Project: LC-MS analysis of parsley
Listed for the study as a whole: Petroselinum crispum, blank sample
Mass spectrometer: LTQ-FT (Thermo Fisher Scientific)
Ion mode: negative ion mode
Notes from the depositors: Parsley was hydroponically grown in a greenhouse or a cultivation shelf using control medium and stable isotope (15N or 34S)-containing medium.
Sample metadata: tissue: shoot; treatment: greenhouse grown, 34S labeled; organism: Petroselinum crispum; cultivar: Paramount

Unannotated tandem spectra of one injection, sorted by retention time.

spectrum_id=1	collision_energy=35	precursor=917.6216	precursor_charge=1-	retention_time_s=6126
282.2712,0.270
287.0055,0.499
379.1393,0.525
397.7469,0.395
401.4261,0.212
415.5074,0.201
479.5217,0.353
508.7578,0.492
624.1926,0.323
636.4753,0.336
660.7805,0.197
662.0645,0.328
668.8759,0.255
679.0009,0.340
705.0104,0.598
715.3692,0.365
772.3897,0.256
785.6611,0.285
841.0825,0.216
858.8452,0.630
859.5764,0.340
874.7407,0.908
875.5765,0.659
877.9082,0.326
886.5188,0.341
898.9738,0.713
900.3403,1.000
903.5364,0.988

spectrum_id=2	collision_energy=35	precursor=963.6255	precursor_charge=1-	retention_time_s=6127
535.5298,0.126
549.9156,0.308
579.2897,0.206
591.6570,0.149
673.7568,0.237
686.9748,0.092
693.7394,0.302
709.2587,0.251
711.4062,0.295
759.5947,0.226
789.1942,0.126
818.7858,0.192
819.5198,0.594
843.7326,0.554
845.7948,0.334
848.9776,0.126
876.5296,0.259
905.7360,0.439
909.7521,0.501
921.8088,0.643
923.3535,0.525
945.2959,0.505
947.8034,0.526
949.0102,0.259
950.6211,1.000

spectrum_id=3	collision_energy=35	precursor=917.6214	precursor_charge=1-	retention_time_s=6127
305.1515,0.081
379.2187,0.193
397.1085,0.120
484.5881,0.071
485.5742,0.105
507.7377,0.117
573.3430,0.076
575.5736,0.159
619.8428,0.130
623.6059,0.134
627.7209,0.065
660.3121,0.133
719.8440,0.086
757.6487,0.081
771.7067,0.425
779.8392,0.110
789.4663,0.144
829.8644,0.084
832.1249,0.228
855.8438,0.110
871.6559,0.156
873.9739,1.000
881.3870,0.119
883.8518,0.179
885.9996,0.070
899.5073,0.925
900.2442,0.366
902.4921,0.081

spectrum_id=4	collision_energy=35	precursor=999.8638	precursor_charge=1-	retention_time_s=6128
688.9991,0.041
942.7080,0.084
963.1350,0.045
964.4615,0.075
981.2061,0.734
982.4598,1.000

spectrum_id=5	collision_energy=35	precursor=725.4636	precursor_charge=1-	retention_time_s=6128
285.1310,0.114
311.2922,0.059
413.2899,0.145
431.2803,0.128
561.5734,0.043
579.4869,1.000
593.0967,0.069
640.9196,0.178
664.9879,0.054
665.6974,0.045
680.5789,0.048
697.5207,0.046
704.9618,0.067
706.6224,0.077
707.6407,0.248

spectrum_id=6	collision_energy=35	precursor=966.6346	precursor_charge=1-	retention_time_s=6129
329.6952,0.351
396.2880,0.150
497.6783,0.194
506.5337,0.412
580.4813,0.166
653.8682,0.614
664.8152,0.121
683.4848,0.994
685.6821,0.165
687.1732,0.282
699.7115,0.354
710.3286,0.165
711.7031,0.267
712.6201,0.293
713.8599,1.000
718.9041,0.284
740.8453,0.384
750.9390,0.238
906.9549,0.266
912.3055,0.266
922.4731,0.411
931.1254,0.410
939.0491,0.671
947.6196,0.438
949.6657,0.779
950.7794,0.658
951.4797,0.374

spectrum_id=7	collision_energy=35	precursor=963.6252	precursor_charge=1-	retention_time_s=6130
342.8981,0.163
345.1543,0.223
441.4623,0.122
521.5994,0.332
523.3655,0.123
539.1846,0.162
548.0187,0.132
579.5499,0.211
580.6003,0.143
616.4151,0.253
681.0316,0.123
683.8053,0.163
687.2201,0.891
699.6149,0.201
711.9310,0.585
713.9512,0.123
769.4392,0.183
804.5491,0.263
805.6194,0.201
808.9681,0.330
816.9581,0.132
845.3987,0.193
901.2203,0.134
907.5703,0.396
921.5164,1.000
933.5191,0.341
947.9592,0.694
950.0552,0.133

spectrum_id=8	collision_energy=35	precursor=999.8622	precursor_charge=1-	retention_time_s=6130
481.3658,0.266
669.3372,0.101
770.2015,0.051
815.0349,0.104
827.3094,0.063
968.8048,0.063
975.5002,0.096
982.5131,1.000
983.7021,0.411

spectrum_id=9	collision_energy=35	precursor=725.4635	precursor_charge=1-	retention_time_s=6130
285.2869,0.081
311.3410,0.105
413.3568,0.143
431.3354,0.115
579.5560,1.000
593.1137,0.087
612.9421,0.085
640.9756,0.118
665.2968,0.088
681.2675,0.069
706.6828,0.212
707.6409,0.202

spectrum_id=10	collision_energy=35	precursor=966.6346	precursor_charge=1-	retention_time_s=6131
373.6636,0.314
406.2043,0.170
424.4353,0.254
523.1082,0.243
524.5554,0.154
529.3189,0.304
566.3789,0.164
580.5811,0.148
591.3434,0.114
622.3176,0.116
676.6837,0.100
683.7759,0.124
684.5649,0.093
696.3353,0.214
699.6615,0.133
712.3819,0.278
715.1205,0.228
727.8638,0.220
820.8444,0.248
844.7032,0.309
859.4966,0.247
879.5804,0.320
906.4924,0.166
920.4667,1.000
923.3318,0.212
927.2281,0.075
948.3714,0.467
950.7178,0.922

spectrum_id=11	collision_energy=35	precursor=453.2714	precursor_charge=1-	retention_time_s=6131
393.3766,0.103
395.3667,0.086
407.2982,1.000
409.4901,0.130
434.4550,0.057
435.3946,0.491

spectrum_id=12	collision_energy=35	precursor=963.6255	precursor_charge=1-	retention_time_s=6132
297.1779,0.540
479.6913,0.243
507.4000,0.346
523.4637,0.545
535.0172,0.230
579.6174,0.507
633.7015,0.243
666.5909,0.312
677.8458,0.279
683.7004,0.246
700.0845,0.492
711.8177,0.587
713.7125,0.232
725.9529,0.291
743.4219,0.246
750.5389,0.295
819.6749,0.572
845.5529,0.585
855.1276,0.324
881.8329,0.505
887.5096,0.280
905.8071,0.469
920.0151,0.434
924.7947,0.278
935.0416,0.697
937.9294,1.000
947.8033,0.455
949.9338,0.681

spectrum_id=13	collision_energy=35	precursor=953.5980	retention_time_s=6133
699.6075,0.622
937.8411,1.000

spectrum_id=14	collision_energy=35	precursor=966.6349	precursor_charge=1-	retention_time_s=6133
551.1074,0.119
579.3644,0.235
603.2563,0.119
660.7440,0.119
669.7194,0.298
683.9637,0.276
684.7378,0.362
700.5977,0.151
711.9788,0.190
713.3133,0.206
714.2997,0.407
727.9522,0.064
728.6050,0.072
781.6943,0.134
805.8710,0.268
844.7419,0.143
863.1695,0.143
878.2205,0.150
908.6908,0.172
920.5341,0.488
922.2355,0.279
947.7092,0.227
948.6950,0.144
949.6635,0.479
950.8636,1.000

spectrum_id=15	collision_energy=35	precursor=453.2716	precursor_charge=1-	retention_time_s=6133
393.3100,0.094
407.2826,1.000
408.2106,0.063
417.4420,0.071
434.8419,0.186
435.4490,0.485

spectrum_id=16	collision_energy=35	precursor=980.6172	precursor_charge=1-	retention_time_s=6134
281.0531,0.938
295.2900,0.291
351.3849,0.384
398.1446,0.609
431.1335,0.264
490.0308,0.203
553.1951,0.200
584.0737,0.235
639.5101,0.327
701.8171,0.203
705.3884,0.218
722.7344,0.249
750.6517,0.188
781.1110,0.635
821.5050,0.759
832.6894,0.433
864.2270,0.920
937.5830,1.000
943.6697,0.265
944.6863,0.369
960.9346,0.432
965.2674,0.308
971.6970,0.172

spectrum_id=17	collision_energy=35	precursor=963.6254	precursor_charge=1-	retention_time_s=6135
292.0038,0.176
339.3397,0.300
394.2327,0.284
577.1931,0.175
759.1815,0.253
789.5084,0.298
791.4007,0.159
819.2100,0.452
834.3400,0.176
859.7235,0.313
905.9691,0.205
943.7684,1.000

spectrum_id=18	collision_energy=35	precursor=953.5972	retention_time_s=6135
699.6654,0.547
937.7614,1.000

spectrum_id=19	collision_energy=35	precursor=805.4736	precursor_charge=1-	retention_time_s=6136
709.4053,0.056
743.3716,0.069
744.0618,0.065
745.5605,0.089
747.7020,0.043
758.7255,0.266
759.4843,1.000
760.7643,0.058
761.6943,0.132
776.9451,0.050
785.6852,0.044
786.7448,0.174
787.6584,0.235

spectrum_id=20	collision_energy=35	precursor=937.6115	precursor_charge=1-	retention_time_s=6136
683.5838,1.000
685.7401,0.132
699.5410,0.142
921.7741,0.789
922.8325,0.066
935.8411,0.043

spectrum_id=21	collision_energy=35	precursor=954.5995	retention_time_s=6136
699.6483,0.793
700.6313,0.272
937.8049,1.000
938.8930,0.433

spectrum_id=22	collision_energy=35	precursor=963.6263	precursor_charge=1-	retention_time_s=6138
490.5253,0.743
533.1035,0.292
561.2093,0.291
632.3685,0.759
701.3968,0.151
713.7905,0.201
776.0886,0.237
789.8959,0.183
793.8318,0.347
804.1017,0.509
829.8305,0.423
861.5604,0.635
920.0115,0.327
935.7721,0.255
943.8625,0.848
945.5896,1.000

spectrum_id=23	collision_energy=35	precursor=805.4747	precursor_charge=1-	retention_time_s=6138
605.4747,0.052
730.3364,0.085
741.3746,0.041
743.6473,0.060
744.5369,0.070
745.7189,0.045
759.2841,1.000
760.8557,0.135
786.2960,0.084
787.1439,0.118
787.7902,0.081

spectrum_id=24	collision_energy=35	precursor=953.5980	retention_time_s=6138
397.0911,0.049
699.5778,0.861
937.8306,1.000

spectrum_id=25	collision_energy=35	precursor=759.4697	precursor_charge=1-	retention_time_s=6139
249.2583,0.159
291.3274,1.000
413.2644,0.063
509.2683,0.305
527.1740,0.282
712.4984,0.106
713.6156,0.092
714.8316,0.047

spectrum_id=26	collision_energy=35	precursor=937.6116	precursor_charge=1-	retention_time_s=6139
625.6044,0.043
683.6041,1.000
685.7160,0.158
699.7132,0.147
921.7966,0.793

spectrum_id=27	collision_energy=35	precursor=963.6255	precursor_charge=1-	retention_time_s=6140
380.6927,0.130
511.4465,0.245
565.3359,0.335
606.4449,0.577
665.5240,0.539
689.6180,0.203
821.9579,0.267
833.5316,0.434
836.2076,0.152
857.7762,0.181
896.0137,0.246
903.6548,1.000
911.5400,0.129
931.6746,0.140
944.0281,0.499
945.7690,0.181
948.4460,0.335

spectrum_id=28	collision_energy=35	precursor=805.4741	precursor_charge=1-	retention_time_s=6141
643.3344,0.066
675.4709,0.056
713.2739,0.048
731.7270,0.045
742.8475,0.049
743.6853,0.095
745.6627,0.103
747.7642,0.080
757.8026,0.053
758.9994,0.450
759.6470,1.000
761.4505,0.321
775.4705,0.051
777.1136,0.078
777.7495,0.050
786.9942,0.385
787.8544,0.231

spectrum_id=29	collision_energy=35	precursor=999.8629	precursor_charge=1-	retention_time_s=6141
733.1178,0.058
851.3035,0.045
859.1152,0.085
981.4750,1.000
982.5933,0.542
983.7244,0.094

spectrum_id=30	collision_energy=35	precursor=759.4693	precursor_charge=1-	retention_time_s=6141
249.2188,0.223
273.2679,0.041
291.2144,1.000
413.2999,0.056
509.2687,0.249
527.2075,0.311
712.5569,0.172
713.5433,0.145

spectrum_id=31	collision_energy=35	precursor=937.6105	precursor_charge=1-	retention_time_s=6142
683.6078,1.000
685.6336,0.174
699.5748,0.161
711.6071,0.046
921.8560,0.825
935.8928,0.063

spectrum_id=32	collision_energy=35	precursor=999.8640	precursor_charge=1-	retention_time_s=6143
724.6541,0.069
725.6368,0.050
955.9178,0.073
981.3479,1.000
982.4927,0.537
983.6760,0.055

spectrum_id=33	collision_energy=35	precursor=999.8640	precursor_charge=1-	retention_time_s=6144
507.1539,0.054
565.4074,0.120
786.3854,0.041
834.9697,0.107
850.6432,0.080
897.8447,0.071
928.1689,0.083
982.8610,0.135
983.7656,1.000
984.6686,0.153

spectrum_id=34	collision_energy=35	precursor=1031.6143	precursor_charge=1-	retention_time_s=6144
592.1671,0.152
788.0299,0.123
831.0515,0.497
860.2283,0.412
869.8480,0.133
924.6887,0.191
946.7137,0.217
971.8503,0.448
986.3716,1.000
990.4771,0.232
1012.9734,0.096
1013.8185,0.250

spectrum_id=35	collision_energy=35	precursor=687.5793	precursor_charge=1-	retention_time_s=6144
279.3040,0.106
641.0793,0.059
641.6916,1.000
669.3611,0.043

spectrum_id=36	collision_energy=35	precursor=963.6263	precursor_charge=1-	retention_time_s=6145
523.3109,0.151
592.7924,0.218
610.7136,0.185
662.3626,0.455
663.1616,0.178
711.9367,0.186
724.7239,0.274
805.7728,0.397
808.6229,0.185
816.8337,0.248
832.9885,0.168
833.8301,0.237
842.8597,0.158
862.9882,0.203
863.9776,0.200
876.8393,0.458
878.6971,0.335
904.1899,0.246
917.8964,1.000
922.0901,0.219
926.9300,0.246
928.0578,0.158
932.1872,0.254
944.0220,0.157
946.0078,0.840
946.7368,0.268
948.1179,0.212
949.8919,0.262

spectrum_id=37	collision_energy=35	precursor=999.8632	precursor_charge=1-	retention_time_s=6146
301.3517,0.054
729.3521,0.046
896.0532,0.225
937.0052,0.153
937.8083,0.096
980.5001,0.065
981.4896,1.000
982.4290,0.451
984.0614,0.093

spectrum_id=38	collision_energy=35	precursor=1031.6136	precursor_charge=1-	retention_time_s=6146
380.9911,0.128
398.1136,0.229
521.3687,0.165
617.4626,0.178
717.9443,0.255
878.6031,0.140
885.9692,0.252
942.1707,0.279
952.2198,0.178
957.1221,0.178
969.5165,0.178
971.8074,0.715
973.7847,0.153
975.4868,0.166
976.8440,0.279
986.2524,0.416
987.1155,0.165
996.0645,0.153
998.9664,0.364
1011.7826,0.618
1013.1414,1.000
1015.6951,0.254

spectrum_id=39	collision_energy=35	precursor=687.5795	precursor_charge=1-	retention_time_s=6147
279.2352,0.055
280.2653,0.043
641.6872,1.000
643.3585,0.056
669.2025,0.048

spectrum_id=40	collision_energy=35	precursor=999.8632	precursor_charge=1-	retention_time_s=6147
323.0596,0.200
425.2551,0.180
471.4810,0.518
544.2294,0.323
563.6710,0.377
621.3195,0.568
640.0532,0.442
653.6387,0.233
715.9573,0.180
736.3051,0.180
739.3921,0.412
747.5941,0.790
771.1243,0.799
801.0781,0.144
809.0186,0.662
878.6412,0.308
898.8971,0.343
933.7174,0.161
940.3003,0.215
942.0770,0.743
942.7261,0.251
957.9370,0.287
966.0776,0.270
969.5663,0.303
982.9921,0.216
983.6792,0.234
984.5015,1.000

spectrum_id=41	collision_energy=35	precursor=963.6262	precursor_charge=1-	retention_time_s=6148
287.1328,0.211
481.8210,0.337
520.7788,0.584
594.6270,0.256
646.0249,0.317
662.5475,0.226
664.9935,0.212
685.0350,0.242
702.6786,0.437
705.5462,0.372
711.7167,0.269
745.5240,0.559
768.3287,0.242
773.8021,0.197
788.4956,0.197
807.5976,0.183
809.8974,0.242
849.9216,0.303
862.6331,0.508
877.7264,0.198
899.6579,0.333
915.7838,0.242
918.2132,0.558
919.6982,0.328
925.8629,0.208
927.4715,0.257
946.7512,0.810
949.7570,1.000

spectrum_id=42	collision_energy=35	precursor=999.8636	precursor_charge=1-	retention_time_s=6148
721.6840,0.214
723.8308,0.254
747.7865,0.228
867.7856,0.970
903.9447,0.228
940.2815,0.323
943.4362,0.306
957.7125,0.174
965.9065,0.352
971.9736,0.238
980.7622,0.228
983.1581,1.000
983.8647,0.969
984.6146,0.169

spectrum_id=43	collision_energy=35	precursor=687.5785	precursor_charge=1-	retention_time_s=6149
279.2260,0.055
280.3163,0.087
641.5689,1.000

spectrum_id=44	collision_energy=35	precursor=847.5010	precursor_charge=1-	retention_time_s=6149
683.4927,0.074
701.4529,1.000

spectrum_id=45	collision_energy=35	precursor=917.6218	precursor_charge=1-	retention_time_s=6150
423.2267,0.255
477.4350,0.201
745.8763,0.263
771.4880,0.092
812.4456,0.832
841.5678,0.177
858.0129,0.134
871.6375,0.400
872.8663,0.142
874.4280,0.459
889.5435,0.209
899.4782,1.000
900.1956,0.308

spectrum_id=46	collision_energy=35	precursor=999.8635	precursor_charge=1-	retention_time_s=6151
395.8824,0.111
481.2118,0.152
566.3052,0.167
665.7046,0.082
758.6174,0.062
781.0200,0.135
943.6628,0.112
956.7734,0.177
981.3699,0.159
982.3147,1.000
983.1464,0.405
984.1273,0.062
985.4117,0.086
992.8774,0.068

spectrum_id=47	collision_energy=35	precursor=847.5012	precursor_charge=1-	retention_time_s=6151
683.5078,0.076
701.5361,1.000

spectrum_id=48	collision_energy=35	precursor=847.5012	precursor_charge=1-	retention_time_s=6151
684.6260,0.069
701.4387,0.326
702.5414,1.000

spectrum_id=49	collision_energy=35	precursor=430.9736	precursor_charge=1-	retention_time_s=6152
143.8496,0.053
145.8795,0.054
158.8464,0.043
159.8678,0.067
160.9162,0.056
161.8716,0.063
162.8776,0.049
168.9675,0.335
176.9329,0.073
177.9324,0.056
231.0289,0.077
269.0569,0.092
281.1083,0.380
299.1798,0.044
386.3352,0.057
394.3004,0.181
397.3639,0.079
412.2392,1.000
413.2890,0.245
415.3295,0.162
416.3063,0.075

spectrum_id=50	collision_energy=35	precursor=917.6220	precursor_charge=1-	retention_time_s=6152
323.0427,0.150
420.3762,0.222
490.7944,0.238
577.4113,0.140
622.8847,0.428
666.1890,0.083
745.6860,0.100
768.5742,0.125
856.2029,0.407
857.6002,0.092
871.8710,0.189
873.6917,1.000
899.4418,0.338

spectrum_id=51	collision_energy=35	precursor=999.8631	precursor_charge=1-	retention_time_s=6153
531.0444,0.073
549.1123,0.051
589.9496,0.213
591.6201,0.073
670.5450,0.136
698.6077,0.123
738.9850,0.114
742.9043,0.118
780.7905,0.179
817.7546,0.096
842.5400,0.123
887.2953,0.162
945.1094,0.309
955.0094,0.057
982.5590,0.784
983.5758,1.000
